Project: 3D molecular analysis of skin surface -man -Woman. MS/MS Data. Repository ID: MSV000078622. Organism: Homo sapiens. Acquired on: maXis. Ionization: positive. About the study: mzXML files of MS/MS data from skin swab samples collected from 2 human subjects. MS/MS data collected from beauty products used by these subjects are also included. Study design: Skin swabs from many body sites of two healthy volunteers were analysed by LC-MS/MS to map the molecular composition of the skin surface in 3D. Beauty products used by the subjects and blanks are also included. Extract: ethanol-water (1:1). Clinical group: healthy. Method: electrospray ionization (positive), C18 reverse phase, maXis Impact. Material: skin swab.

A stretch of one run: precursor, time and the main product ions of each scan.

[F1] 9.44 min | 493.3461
       M/Z  INTENSITY
  218.9231         34
  220.2031         36
  270.3177         47
  309.1488         27
  354.8979         34
  375.6888         24
  381.2821         63
  425.2250         18
  426.2065         36
  428.2141         33
  455.3020         37
  474.2497         24
  476.4020         34
  489.9819         35
  491.3529         29
  491.3636         28
  493.3505        100

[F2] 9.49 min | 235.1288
       M/Z  INTENSITY
  135.0537          5
  148.1137         14
  173.1226         12
  210.8938         14
  222.9734         12
  233.0786         14
  235.1311        100

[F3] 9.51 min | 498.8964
       M/Z  INTENSITY
   98.0635         10
  125.0614         11
  147.1078         12
  158.9637         29
  159.0790          7
  226.9019         12
  226.9516        100
  227.9532         15
  233.1777         12
  294.9352         13
  297.9868          4
  362.9238         24
  377.3306          9
  430.9041         10
  430.9330          7
  434.3485         12
  495.3190         11
  495.5583          9
  496.3517          6
  497.2567         12
  497.3648         11

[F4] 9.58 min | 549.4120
       M/Z  INTENSITY
   95.0824         16
  216.9131          9
  285.8700         11
  296.3185         10
  298.3443         10
  322.9328          8
  355.2836          9
  369.8127         12
  377.2646         13
  395.4781         11
  405.2831         12
  406.9195         10
  450.7092          8
  472.0582         10
  479.3642         10
  481.2267         14
  504.9409          8
  513.8126         14
  516.4824         11
  529.0742         11
  540.2205         12
  546.5814         10
  546.8002         10
  547.1586         12
  547.3439         18
  547.4350          8
  547.8478         13
  549.4094        100

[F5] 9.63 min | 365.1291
       M/Z  INTENSITY
   94.9375         45
  123.8584         39
  158.9590         65
  160.9654         40
  170.0339         10
  194.0611         21
  194.8466         44
  201.8203         50
  226.9500        100
  229.0363         15
  273.1875         29
  277.2952         17
  294.9481         21
  298.0153         24
  319.9445         29
  327.2304         19
  349.3272         37
  355.1396         25
  363.1756         31
  363.2041         22
  363.2496         31
  363.2990         33

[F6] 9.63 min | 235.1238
       M/Z  INTENSITY
  110.0436         52
  121.0415         25
  130.1292         52
  188.0583         29
  192.9288         47
  193.9780         55
  232.2859         53
  233.0752        100

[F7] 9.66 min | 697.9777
       M/Z  INTENSITY
  158.9678         21
  226.9510         66
  253.1400         18
  260.1322         22
  292.9243         25
  311.2870         37
  337.0966         19
  362.9305         35
  422.8714         23
  524.8581         19
  553.1558         19
  597.6298         20
  617.6862         19
  632.2349         19
  652.4015         26
  656.4034         19
  661.3438         23
  664.9213         19
  666.6161         30
  674.1296         25
  678.4515         20
  679.4732         19
  694.4553         20
  694.8420         21
  695.0042         20
  695.5046         31
  695.6398         24
  697.9862        100

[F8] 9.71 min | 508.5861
       M/Z  INTENSITY
  216.9349         17
  246.7588         16
  267.1581         24
  306.8832         20
  343.2235         21
  389.1611         19
  430.6825         25
  436.2311         21
  442.9036         19
  470.3200         21
  472.2471         25
  489.4864         19
  499.8137         20
  505.2750          8
  505.3837         21
  506.3359         25
  508.5830        100

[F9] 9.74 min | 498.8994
       M/Z  INTENSITY
   97.8649         16
  150.8154         13
  158.9617         15
  217.0847         13
  226.9520        100
  227.9475         12
  234.9510          9
  252.0649         11
  294.9381         11
  359.1571         15
  362.9327         31
  385.2881         14
  429.3210         15
  430.3444          9
  455.3004         10
  457.1709         16
  475.3887         10
  495.5783         11
  496.4116         13
  496.5573         12

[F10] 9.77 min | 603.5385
       M/Z  INTENSITY
  219.0652         16
  226.9563         16
  262.9098         13
  267.0829         12
  270.9906         18
  277.1456         14
  282.2785         20
  283.2625         15
  295.3100         14
  321.3268          9
  410.7930         19
  412.3799         13
  422.3582          7
  430.9231         18
  445.3315         19
  498.9145         12
  507.4958         15
  535.4438         29
  566.8898         16
  598.0040         12
  600.3914         22
  600.9279         32
  601.4355         12
  601.5526         16
  601.7821         10
  601.8798         19
  603.5392        100

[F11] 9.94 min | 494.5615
       M/Z  INTENSITY
  123.0091         15
  158.9639         14
  224.1882         18
  226.8424         14
  226.9481         34
  230.2122         16
  240.2827         14
  241.8773         12
  270.3144         16
  271.3136         14
  292.9377         19
  294.9237         17
  298.3448         15
  299.3495         15
  306.8932         18
  311.7695         16
  357.8824         10
  357.9201         18
  360.3378         16
  362.8282          7
  362.9197         15
  397.9419         23
  448.2091         18
  452.3397         12
  453.3562         12
  492.5510         12
  492.8249         14
  494.5630        100
